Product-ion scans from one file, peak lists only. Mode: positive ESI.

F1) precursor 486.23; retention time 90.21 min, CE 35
mz	Height
168.03	17
192.04	12
198.19	82
199.94	15
230.27	13
245.98	18
260.07	22
286.07	14
296.16	13
302.11	16
318.15	28
320.12	16
358.57	16
366.06	41
371.25	13
396.05	23
411.85	22
414.68	12
422.08	13
426.51	26
442.23	30
443.63	55
457.45	24
467.85	100
469.24	26
471.92	15
476.74	32
478.31	20

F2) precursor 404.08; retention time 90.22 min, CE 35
mz	Height
221.72	4
254.88	6
261.39	4
267.03	12
274.03	6
275.02	4
276.17	5
284.51	10
302.21	5
311.85	5
314.04	6
325.57	8
329.27	4
330.33	5
330.96	8
344.14	9
347.13	4
360.31	9
361.13	4
362.69	9
380.54	5
385.20	100
386.04	18
387.13	60
387.98	8
394.77	14
395.39	8
403.77	22

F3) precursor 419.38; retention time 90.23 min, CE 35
mz	Height
191.00	18
206.91	20
261.98	18
288.31	24
292.07	17
293.08	16
301.07	17
328.95	50
343.17	16
345.19	51
346.84	17
347.93	17
353.81	26
359.03	43
361.89	18
363.30	21
368.25	20
374.73	31
376.71	25
377.92	19
383.28	20
390.99	22
400.68	46
401.31	100
402.24	64
405.63	18
410.19	21
419.40	62

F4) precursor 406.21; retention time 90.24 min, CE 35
mz	Height
271.58	2
278.04	2
286.11	2
322.85	9
331.62	29
332.28	17
333.40	2
345.58	11
346.19	9
364.16	3
364.95	4
382.13	2
385.21	4
388.09	100
389.18	11
396.74	20

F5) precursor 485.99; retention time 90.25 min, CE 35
mz	Height
168.14	16
198.04	100
200.01	6
258.25	8
286.05	6
296.38	9
302.27	15
303.40	7
315.15	6
316.14	13
318.74	6
320.09	6
344.92	6
351.11	12
365.95	8
409.41	6
411.24	25
423.30	9
425.11	32
441.01	15
442.18	7
443.17	7
444.20	6
467.41	33
468.39	21
470.86	8
473.65	6
485.87	8

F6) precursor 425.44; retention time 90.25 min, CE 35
mz	Height
249.14	3
267.22	4
271.08	4
289.07	100
290.23	5
305.23	4
334.78	4
350.41	4
351.34	3
364.81	4
367.09	2
380.91	4
381.95	6
399.63	4
407.23	38
408.13	5

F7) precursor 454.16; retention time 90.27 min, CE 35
mz	Height
262.08	44
276.25	23
280.06	22
288.14	49
306.03	74
318.08	28
341.84	16
346.07	18
360.04	23
362.31	84
363.87	73
378.06	25
380.52	23
381.48	21
382.31	13
383.39	14
387.16	13
388.13	14
393.23	54
394.26	39
395.75	24
408.97	44
409.98	41
410.93	28
425.92	15
435.45	51
436.44	100
439.07	33

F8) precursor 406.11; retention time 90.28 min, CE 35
mz	Height
322.52	3
323.29	2
331.84	24
345.58	5
346.26	5
385.11	3
387.52	16
388.16	100
396.55	8
397.23	3

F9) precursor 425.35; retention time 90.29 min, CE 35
mz	Height
249.31	4
267.18	3
271.13	5
289.18	100
305.19	5
334.83	4
350.80	3
352.25	2
364.35	6
365.32	3
381.81	4
382.72	2
399.68	3
407.17	42
424.95	2

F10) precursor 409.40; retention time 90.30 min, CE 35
mz	Height
231.12	8
241.89	6
243.03	7
260.85	7
261.84	11
262.90	27
277.03	11
281.09	9
287.93	7
289.13	100
290.23	12
291.43	11
292.81	7
294.12	9
305.10	10
318.87	23
331.10	7
334.43	55
335.36	53
336.44	11
347.13	11
348.47	12
349.14	22
353.09	6
368.19	13
385.86	7
391.16	25
399.90	8

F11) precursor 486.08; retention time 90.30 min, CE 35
mz	Height
168.17	16
197.54	12
198.17	100
199.14	8
199.85	8
234.02	15
247.96	8
260.19	17
276.02	10
316.31	12
320.18	11
344.19	15
365.72	14
394.13	8
395.84	12
409.24	19
411.33	14
412.28	13
413.11	9
425.09	15
441.45	10
443.56	15
457.85	9
467.39	52
468.29	23
469.53	8
477.09	14
486.00	8

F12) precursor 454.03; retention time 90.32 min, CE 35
mz	Height
220.08	6
259.93	8
262.07	12
275.91	14
288.18	10
306.06	20
317.41	7
320.08	8
321.20	6
330.43	7
332.21	6
346.40	9
348.52	5
351.18	7
362.36	32
363.87	11
380.25	17
381.51	11
387.72	9
393.17	100
394.21	7
396.28	15
409.71	9
435.34	38
436.55	39
444.63	8
448.55	5
453.97	12

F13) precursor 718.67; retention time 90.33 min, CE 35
mz	Height
240.25	13
308.11	16
325.30	12
353.09	38
354.16	17
355.31	11
422.34	24
450.36	34
460.55	18
467.38	47
468.46	29
469.33	13
473.54	14
485.39	42
575.42	62
577.61	12
587.28	15
588.54	12
596.39	12
597.56	20
626.06	100
654.20	22
675.99	24
700.11	25
702.32	16
705.50	41
707.13	19
709.66	34

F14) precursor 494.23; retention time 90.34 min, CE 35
mz	Height
226.31	11
324.23	28
328.09	15
346.57	15
403.97	15
408.61	14
418.78	13
420.01	38
422.31	22
423.69	10
425.25	14
429.08	14
430.09	17
430.96	12
433.28	20
434.84	17
437.85	12
439.35	23
442.02	12
450.05	22
452.01	11
475.33	41
476.36	100
477.77	26
482.06	44
482.76	22
485.06	12
487.78	21

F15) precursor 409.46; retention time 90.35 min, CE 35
mz	Height
230.95	7
243.09	6
260.84	10
261.84	9
263.12	16
276.90	15
278.82	9
280.89	14
288.16	6
289.09	100
290.11	14
291.20	8
294.26	15
304.89	8
318.97	21
334.50	59
335.34	38
336.52	9
347.15	9
348.38	18
349.17	20
351.29	6
368.08	10
380.58	6
386.00	6
391.09	28
392.31	7
399.73	12

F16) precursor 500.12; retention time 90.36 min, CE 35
mz	Height
299.29	2
364.15	3
372.90	100
374.02	2
379.99	12
383.69	2
410.05	3
416.87	2
425.24	4
439.59	7
440.26	6
457.99	2
461.53	3
481.62	8
482.59	3
484.83	4
485.60	5
490.85	2

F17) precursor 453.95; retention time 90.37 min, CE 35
mz	Height
262.22	5
279.98	6
285.59	4
288.00	7
291.04	4
305.82	14
314.36	5
346.23	6
362.47	18
363.25	5
363.91	14
369.33	8
379.34	6
380.21	12
381.11	4
382.05	6
389.97	7
393.29	100
408.31	6
409.16	11
410.18	6
411.16	8
435.38	25
436.56	26
438.71	13
444.88	12
445.66	6
453.91	14

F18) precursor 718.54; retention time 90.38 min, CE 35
mz	Height
240.03	23
258.17	20
325.31	26
353.20	54
354.25	20
371.09	18
408.76	20
422.49	44
440.28	19
450.28	55
460.54	21
467.41	47
468.34	41
485.37	33
575.47	49
576.46	17
578.64	16
588.43	19
597.47	16
625.89	100
651.90	16
675.21	18
700.53	47
702.82	29
704.18	16
705.41	73
706.33	29
707.27	30

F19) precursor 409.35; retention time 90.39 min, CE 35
mz	Height
242.99	7
260.10	7
261.22	11
262.01	7
263.16	17
277.03	11
278.82	8
280.06	8
280.84	12
288.33	14
289.13	97
290.21	11
294.25	14
305.18	9
318.91	22
334.42	100
335.34	39
336.58	6
347.20	10
348.33	18
349.15	18
351.08	6
367.14	8
368.10	8
385.86	7
390.19	10
391.17	29
400.16	13

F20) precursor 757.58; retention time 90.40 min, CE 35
mz	Height
327.20	21
473.33	13
570.84	12
575.32	14
613.45	17
636.65	16
641.88	12
679.30	16
681.28	16
683.55	13
685.62	100
688.49	17
689.40	29
690.92	23
693.78	36
694.98	17
695.92	14
696.91	13
713.56	16
714.50	19
736.85	25
739.37	77
740.46	17
742.66	50
744.74	31
745.60	27
746.60	18
748.36	37

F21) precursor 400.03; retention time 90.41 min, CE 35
mz	Height
118.90	21
230.68	21
247.32	19
265.03	25
269.72	19
272.03	22
279.08	16
280.26	39
281.25	21
287.46	19
325.27	33
327.78	42
336.39	19
339.23	40
340.05	45
344.07	22
348.20	17
355.19	27
356.32	26
364.51	20
367.66	18
381.22	26
382.19	40
384.49	20
385.15	39
391.58	44
396.27	17
399.91	100

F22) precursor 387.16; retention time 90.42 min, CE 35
mz	Height
118.79	32
126.94	42
137.04	12
144.76	14
173.05	3
197.12	2
202.95	6
214.30	4
214.98	2
223.05	6
231.97	3
233.01	23
244.36	3
245.07	15
249.02	12
249.93	18
251.03	5
263.03	60
265.11	38
281.18	100
298.27	2
312.46	3
325.93	4
368.23	20
369.11	21
378.05	3
386.80	5

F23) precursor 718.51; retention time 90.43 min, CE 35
mz	Height
258.16	10
325.15	16
353.17	32
354.17	11
355.32	10
422.17	19
440.31	12
450.17	36
467.28	35
468.33	28
485.24	32
575.38	49
576.56	10
596.27	12
597.45	24
610.09	12
625.96	100
629.54	9
645.48	13
651.50	8
673.23	23
675.65	21
698.48	14
700.03	20
700.76	11
703.71	14
705.50	48
709.45	40

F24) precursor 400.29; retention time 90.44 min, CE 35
mz	Height
118.95	27
229.95	20
275.13	22
279.24	43
283.10	34
290.24	22
297.38	20
312.01	25
316.40	36
324.75	45
325.51	42
326.72	65
334.81	27
339.46	50
340.11	88
344.32	25
356.33	29
372.20	44
381.59	24
382.52	44
383.35	22
384.47	59
385.29	43
390.89	49
391.59	20
396.66	29
397.96	20
399.98	100

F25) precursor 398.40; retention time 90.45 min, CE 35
mz	Height
181.80	18
263.57	42
265.04	35
277.65	34
321.11	17
323.51	64
324.25	71
326.06	38
327.10	27
329.91	49
332.75	23
333.90	17
337.58	78
338.43	100
340.66	42
354.12	36
354.99	26
355.87	22
370.35	33
371.70	20
372.97	31
380.07	40
381.27	20
383.27	44
388.54	29
389.15	22
392.04	31
398.37	25

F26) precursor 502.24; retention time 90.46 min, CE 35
mz	Height
175.81	23
292.15	10
295.65	14
307.20	10
317.81	11
352.16	18
354.18	13
364.24	13
366.08	13
375.05	12
381.88	49
385.49	12
427.93	30
434.99	18
436.40	17
438.11	66
439.44	10
441.43	23
442.25	42
458.66	23
460.91	12
475.48	16
481.96	16
483.95	100
485.76	19
492.68	17
493.39	14
494.01	27

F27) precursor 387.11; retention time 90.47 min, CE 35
mz	Height
118.86	30
126.94	40
136.79	10
144.89	10
157.08	3
202.98	6
215.02	3
221.09	2
223.00	2
232.06	2
233.06	17
244.90	18
249.02	8
250.13	17
262.42	5
263.09	52
265.05	37
281.18	100
312.21	2
326.14	2
326.97	2
343.04	2
344.76	2
368.12	21
369.29	14
377.27	3

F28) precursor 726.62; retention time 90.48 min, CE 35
mz	Height
352.99	44
422.14	27
468.32	51
575.35	34
594.39	28
600.79	33
605.24	46
608.15	29
615.83	78
634.10	35
652.86	33
656.99	36
661.70	52
662.63	35
666.61	40
683.80	78
684.66	34
706.07	29
708.11	100
708.81	53
709.59	32
710.89	43
711.94	39
712.74	30
713.80	44
714.66	76
716.48	68
717.26	47

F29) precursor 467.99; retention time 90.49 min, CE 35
mz	Height
200.20	14
217.77	15
242.17	18
301.97	14
319.86	100
321.40	14
325.22	17
334.87	18
337.42	17
357.67	15
377.73	48
394.24	15
395.11	19
396.22	16
397.44	26
408.15	72
411.85	21
426.13	18
434.02	16
441.44	14
448.52	47
449.38	81
450.46	21
451.49	17
454.15	15
456.84	15
458.74	16
467.66	20

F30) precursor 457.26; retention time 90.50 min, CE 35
mz	Height
247.03	41
280.30	47
283.45	52
307.18	39
318.84	37
320.32	35
321.19	56
346.78	55
353.55	33
382.93	98
391.60	43
393.27	36
394.54	52
397.29	65
398.20	45
399.10	41
401.52	37
413.08	31
414.09	42
431.90	34
439.30	84
442.08	55
446.88	44
447.75	88
448.67	43
451.16	43
454.19	32
456.93	100

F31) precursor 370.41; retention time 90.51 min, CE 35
mz	Height
104.89	38
105.81	80
234.21	26
243.01	29
249.09	38
250.20	45
258.99	20
263.24	27
296.05	25
297.96	20
310.15	100
311.29	29
314.01	24
319.40	36
324.99	21
326.17	39
326.89	26
327.62	40
329.06	24
331.02	22
342.13	28
347.95	20
351.89	76
354.06	28
358.90	46
361.20	31
363.61	38
364.88	22

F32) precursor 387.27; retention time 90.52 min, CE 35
mz	Height
118.91	35
126.84	49
137.06	10
144.87	12
172.99	4
203.11	6
214.77	3
223.13	5
233.09	29
245.07	14
249.22	4
250.12	6
263.04	70
265.13	36
281.08	100
313.16	3
326.79	3
343.01	3
345.39	3
368.21	9
369.29	23
376.38	2
377.54	3
378.15	2

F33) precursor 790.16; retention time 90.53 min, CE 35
mz	Height
475.45	24
623.36	18
647.86	15
650.67	14
663.83	19
668.07	15
675.00	14
676.26	17
698.35	15
699.62	17
708.26	20
710.25	21
713.67	15
715.71	37
716.66	26
719.87	26
726.55	29
746.08	14
748.61	15
769.64	17
770.95	50
771.98	94
773.68	100
774.61	23
775.32	16
777.37	40
778.17	56
778.89	20

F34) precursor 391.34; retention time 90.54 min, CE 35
mz	Height
148.90	26
231.02	57
303.95	17
306.87	15
316.95	87
318.64	31
319.90	21
330.43	31
331.23	29
333.40	19
334.23	17
335.16	33
343.93	13
347.20	100
347.94	20
363.19	22
364.35	15
365.68	31
366.84	16
367.91	20
371.29	13
373.25	86
374.21	34
377.71	21
380.79	16
381.96	15
383.52	15
385.75	14

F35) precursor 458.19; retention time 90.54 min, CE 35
mz	Height
215.94	15
264.24	17
265.95	13
288.01	16
304.82	14
316.24	28
321.99	29
333.77	18
347.69	25
368.68	14
381.86	26
385.15	42
389.22	32
394.19	24
397.43	70
398.63	29
400.93	27
401.99	20
413.64	20
414.61	16
417.52	100
429.77	16
432.61	24
439.55	46
440.39	100
441.35	13
453.31	19
458.06	25

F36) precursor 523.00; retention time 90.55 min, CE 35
mz	Height
198.13	13
235.97	10
239.35	9
254.55	14
280.46	10
284.69	13
350.68	13
374.13	27
377.35	10
391.62	10
400.44	11
402.00	11
408.14	69
417.22	13
442.39	22
443.88	10
457.66	12
458.86	11
462.79	11
467.38	15
499.82	9
503.97	44
504.83	100
505.81	14
507.59	10
513.16	19
516.53	12
522.81	31

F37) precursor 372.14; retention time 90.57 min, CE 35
mz	Height
244.43	16
247.86	16
257.94	25
264.12	20
283.85	37
297.87	23
301.85	45
307.86	18
311.61	47
312.81	18
314.25	20
316.07	33
317.28	36
327.90	94
329.56	29
330.53	21
343.83	27
346.08	38
348.12	39
352.64	16
354.11	33
355.32	30
362.95	69
365.44	25
367.60	18
368.98	15
369.87	19
371.95	100

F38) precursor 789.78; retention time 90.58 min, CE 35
mz	Height
435.16	13
597.84	11
610.95	12
641.01	29
642.10	17
696.85	11
698.56	31
702.06	15
706.02	35
711.59	19
717.22	17
723.50	21
726.54	12
727.62	40
728.80	25
731.35	15
769.87	64
771.07	66
771.80	76
772.78	18
773.68	55
774.46	13
775.83	23
776.67	27
777.94	100
778.86	27
780.69	17
784.49	22

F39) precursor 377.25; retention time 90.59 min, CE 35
mz	Height
267.54	16
268.69	16
287.88	22
289.04	17
294.34	32
302.77	24
304.16	15
305.86	16
312.10	18
319.94	23
320.96	19
322.04	18
323.72	17
327.77	24
331.87	18
332.89	100
333.90	94
336.06	28
337.21	33
349.43	25
350.55	28
351.85	37
352.89	15
358.87	81
359.58	19
364.86	48
366.81	31
377.60	22

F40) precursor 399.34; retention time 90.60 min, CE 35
mz	Height
119.03	22
214.82	15
250.85	18
263.11	30
272.26	13
277.97	18
283.16	11
324.55	22
325.19	29
325.93	13
328.92	13
333.31	16
335.29	11
336.82	18
338.98	100
341.00	14
342.21	13
343.54	16
355.10	16
357.51	24
371.25	20
372.96	16
381.13	89
382.33	17
383.24	14
384.31	33
396.67	17
399.21	37

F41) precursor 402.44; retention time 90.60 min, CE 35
mz	Height
211.99	22
247.93	24
259.93	48
282.83	37
288.01	37
290.34	47
299.29	22
326.55	27
328.29	32
329.07	23
330.17	29
342.08	36
344.10	23
345.95	29
358.05	68
358.82	26
359.92	72
360.97	32
364.85	25
378.82	23
384.14	100
385.30	51
385.98	26
388.47	45
390.60	31
392.81	43
393.93	35
399.58	25

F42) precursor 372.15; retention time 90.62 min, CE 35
mz	Height
254.04	23
256.12	28
284.48	44
297.90	50
301.11	22
303.50	44
305.95	19
307.30	20
309.06	29
310.74	47
312.42	49
314.16	20
315.29	30
326.85	63
328.57	100
329.70	45
333.90	35
345.85	33
346.96	29
348.83	35
352.66	34
354.18	58
356.03	22
357.14	62
362.52	74
364.11	21
366.80	22
372.21	71

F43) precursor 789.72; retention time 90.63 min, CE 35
mz	Height
403.47	11
446.28	12
517.04	10
607.64	19
635.85	12
651.49	19
662.50	11
670.75	24
676.86	17
678.24	16
701.30	18
709.79	24
711.30	20
715.65	23
720.45	17
722.27	29
726.69	27
729.90	28
745.28	16
769.46	31
770.20	21
771.53	69
772.39	30
773.75	17
774.72	40
777.19	35
777.82	100
784.56	12

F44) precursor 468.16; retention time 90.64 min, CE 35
mz	Height
296.22	30
304.15	12
312.06	17
320.00	81
339.38	12
340.27	12
364.05	14
373.29	22
377.89	46
381.48	15
390.06	14
394.12	14
395.20	19
404.13	14
407.46	27
408.22	100
424.14	18
425.03	14
426.34	15
449.31	23
449.92	18
450.60	21
453.39	25
454.32	16
458.74	17
460.66	12
462.25	14
468.39	12

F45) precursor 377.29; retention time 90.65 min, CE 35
mz	Height
231.23	14
235.13	14
246.30	15
258.57	28
289.62	15
302.81	18
304.82	29
305.89	27
308.01	25
319.84	18
320.91	34
321.80	41
322.77	31
331.88	47
332.88	100
333.80	87
335.51	44
338.77	16
349.16	23
350.74	52
351.65	40
353.97	18
359.16	25
362.67	30
367.60	38
368.93	15
372.61	22
374.73	32

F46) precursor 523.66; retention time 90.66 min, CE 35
mz	Height
375.91	9
381.16	17
393.19	13
401.04	9
408.40	16
433.41	11
434.89	19
441.19	10
443.62	18
446.63	13
448.86	20
451.83	10
454.56	10
459.18	14
460.00	14
463.08	16
463.83	16
478.14	13
479.08	32
480.26	9
481.65	18
498.16	9
503.09	9
505.21	100
506.10	24
508.21	14
512.08	13
513.86	17

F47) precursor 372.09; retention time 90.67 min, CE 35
mz	Height
190.90	19
285.02	19
297.67	24
298.91	22
301.85	24
304.28	37
305.64	22
310.31	24
312.65	21
314.14	46
316.09	54
320.02	37
328.02	71
329.42	58
330.64	50
333.88	19
344.01	55
345.80	23
347.06	24
348.56	99
350.52	22
353.09	35
354.13	23
357.06	25
362.68	100
363.80	20
367.02	52
372.12	70

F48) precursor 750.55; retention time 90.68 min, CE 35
mz	Height
308.32	12
353.16	27
354.15	16
371.31	14
388.48	13
422.28	16
440.50	22
467.33	36
468.28	37
475.51	52
485.27	51
508.38	12
509.89	11
565.56	57
588.54	13
621.29	17
621.97	32
630.36	15
661.49	59
665.62	100
669.93	14
675.87	14
686.40	14
732.84	58
734.05	67
735.24	12
737.74	21
738.82	79

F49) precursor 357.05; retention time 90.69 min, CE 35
mz	Height
235.84	10
268.90	24
271.06	20
282.93	21
284.94	35
285.89	20
287.06	100
296.81	14
299.18	9
300.58	18
312.82	9
314.07	12
321.88	11
326.52	10
328.81	13
333.85	17
334.85	9
338.56	26
339.22	26
340.97	9
343.51	11
344.85	19
346.85	13
347.66	34
351.14	13
352.29	18
354.38	9
357.15	40

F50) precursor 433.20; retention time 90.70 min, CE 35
mz	Height
318.03	40
320.94	25
327.03	26
359.00	87
360.13	37
360.85	22
361.89	17
363.00	22
365.48	22
366.36	21
370.28	19
372.71	100
374.70	25
375.82	23
388.26	40
389.29	20
390.19	19
398.78	30
406.91	21
407.78	36
414.52	39
415.46	63
416.43	61
417.80	30
423.66	21
424.32	32
424.94	34
433.43	32

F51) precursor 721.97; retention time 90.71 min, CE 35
mz	Height
354.69	6
408.77	6
450.55	5
467.23	5
473.52	5
533.92	7
550.59	5
575.12	6
580.65	5
587.16	5
609.92	7
615.95	100
616.97	7
629.24	10
629.96	6
646.35	14
661.32	6
663.17	6
701.45	19
703.28	33
704.49	33
705.86	9
706.77	15
707.98	8
708.99	16
710.10	9
712.36	13
713.12	8
